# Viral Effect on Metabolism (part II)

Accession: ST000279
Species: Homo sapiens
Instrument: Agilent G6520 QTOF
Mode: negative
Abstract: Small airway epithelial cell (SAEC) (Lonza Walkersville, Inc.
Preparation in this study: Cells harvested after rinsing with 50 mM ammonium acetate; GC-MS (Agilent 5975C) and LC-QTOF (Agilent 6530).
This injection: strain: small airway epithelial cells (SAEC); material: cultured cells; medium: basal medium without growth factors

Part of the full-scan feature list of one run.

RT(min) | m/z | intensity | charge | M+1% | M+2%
23.31 | 263.037 | 1.2e3 | - | - | -
23.31 | 461.288 | 1.1e3 | - | - | -
23.31 | 297.028 | 1.1e3 | - | - | -
23.36 | 196.910 | 1.3e3 | - | - | -
23.36 | 345.011 | 1.2e3 | - | - | -
23.37 | 330.996 | 1.3e3 | - | - | -
23.42 | 276.222 | 1.3e3 | - | - | -
23.42 | 176.977 | 1.2e3 | - | - | -
23.44 | 780.027 | 1.2e3 | - | - | -
23.46 | 257.924 | 2.6e3 | - | - | -
23.46 | 253.069 | 2.1e3 | - | - | -
23.47 | 358.879 | 2.0e3 | 1 | 28 | -
23.49 | 192.905 | 2.0e3 | - | - | -
23.51 | 214.913 | 2.2e3 | - | - | -
23.51 | 254.905 | 1.7e3 | - | - | -
23.51 | 188.938 | 1.1e3 | - | - | -
23.52 | 473.280 | 1.5e3 | - | - | -
23.52 | 191.021 | 1.2e3 | - | - | -
23.57 | 198.955 | 1.7e3 | - | - | -
23.57 | 121.129 | 1.4e3 | - | - | -
23.59 | 176.930 | 2.5e3 | - | - | -
23.62 | 473.274 | 1.3e3 | - | - | -
23.64 | 380.902 | 1.6e3 | - | - | -
23.72 | 518.848 | 1.8e3 | - | - | -
23.72 | 255.024 | 1.3e3 | - | - | -
23.76 | 288.912 | 1.9e3 | - | - | -
23.76 | 176.977 | 1.3e3 | - | - | -
23.77 | 248.972 | 1.3e3 | - | - | -
23.79 | 247.056 | 3.7e3 | - | - | -
23.81 | 1034.988 | 1.1e3 | - | - | -
23.82 | 284.267 | 1.8e3 | - | - | -
23.82 | 337.233 | 1.5e3 | - | - | -
23.82 | 1062.019 | 1.4e3 | - | - | -
23.82 | 253.217 | 1.4e3 | - | - | -
23.82 | 281.248 | 1.3e3 | - | - | -
23.82 | 706.994 | 1.1e3 | - | - | -
23.82 | 304.168 | 1.1e3 | - | - | -
23.82 | 241.216 | 1.1e3 | - | - | -
23.84 | 121.130 | 1.4e3 | - | - | -
23.86 | 214.914 | 2.1e3 | - | - | -
23.86 | 271.077 | 1.3e3 | - | - | -
23.89 | 450.314 | 1.3e3 | - | - | -
23.96 | 168.964 | 1.4e3 | - | - | -
23.99 | 271.081 | 1.3e3 | - | - | -
24.01 | 270.934 | 1.1e3 | - | - | -
24.02 | 263.037 | 1.6e3 | - | - | -
24.02 | 248.970 | 1.1e3 | - | - | -
24.04 | 318.887 | 1.4e3 | - | - | -
24.07 | 395.867 | 2.1e3 | - | - | -
24.07 | 114.926 | 1.5e3 | - | - | -
24.11 | 247.054 | 3.6e3 | - | - | -
24.16 | 94.981 | 1.2e3 | - | - | -
24.17 | 255.024 | 1.3e3 | - | - | -
24.19 | 263.039 | 1.5e3 | - | - | -
24.21 | 98.952 | 1.9e3 | - | - | -
24.24 | 198.956 | 1.3e3 | - | - | -
24.24 | 195.034 | 1.3e3 | - | - | -
24.24 | 461.290 | 1.1e3 | - | - | -
24.24 | 216.919 | 1.1e3 | - | - | -
24.26 | 434.970 | 1.6e3 | - | - | -
24.26 | 254.957 | 1.2e3 | - | - | -
24.26 | 167.025 | 1.1e3 | - | - | -
24.27 | 192.070 | 1.4e3 | - | - | -
24.29 | 259.921 | 2.0e3 | - | - | -
24.29 | 275.107 | 1.2e3 | - | - | -
24.32 | 196.903 | 1.4e3 | - | - | -
24.32 | 176.976 | 1.3e3 | - | - | -
24.32 | 297.030 | 1.1e3 | - | - | -
24.36 | 459.313 | 1.6e3 | - | - | -
24.36 | 271.079 | 1.1e3 | - | - | -
24.37 | 288.915 | 1.6e3 | - | - | -
24.37 | 276.221 | 1.2e3 | - | - | -
24.39 | 195.032 | 1.2e3 | - | - | -
24.41 | 440.871 | 2.6e3 | 1 | 41 | -
24.41 | 192.903 | 2.6e3 | - | - | -
24.41 | 263.036 | 1.5e3 | - | - | -
24.41 | 205.054 | 1.3e3 | - | - | -
24.42 | 591.335 | 1.1e3 | - | - | -
24.44 | 325.019 | 1.2e3 | - | - | -
24.44 | 176.976 | 1.1e3 | - | - | -
24.46 | 380.902 | 1.6e3 | - | - | -
24.46 | 196.993 | 1.5e3 | - | - | -
24.46 | 423.270 | 1.2e3 | - | - | -
24.47 | 254.906 | 1.6e3 | - | - | -
24.47 | 605.996 | 1.2e3 | - | - | -
24.52 | 249.024 | 2.6e3 | - | - | -
24.54 | 338.896 | 3.1e3 | - | - | -
24.59 | 271.079 | 1.3e3 | - | - | -
24.61 | 270.881 | 2.0e3 | - | - | -
24.61 | 459.311 | 1.6e3 | - | - | -
24.61 | 578.814 | 1.3e3 | - | - | -
24.62 | 476.839 | 1.4e3 | - | - | -
24.64 | 356.994 | 2.4e3 | - | - | -
24.64 | 195.035 | 1.3e3 | - | - | -
24.69 | 288.911 | 2.1e3 | - | - | -
24.71 | 435.284 | 1.2e3 | - | - | -
24.72 | 475.301 | 1.1e3 | - | - | -
24.76 | 398.862 | 2.1e3 | - | - | -
24.77 | 168.964 | 1.5e3 | - | - | -
24.82 | 116.998 | 1.1e3 | - | - | -
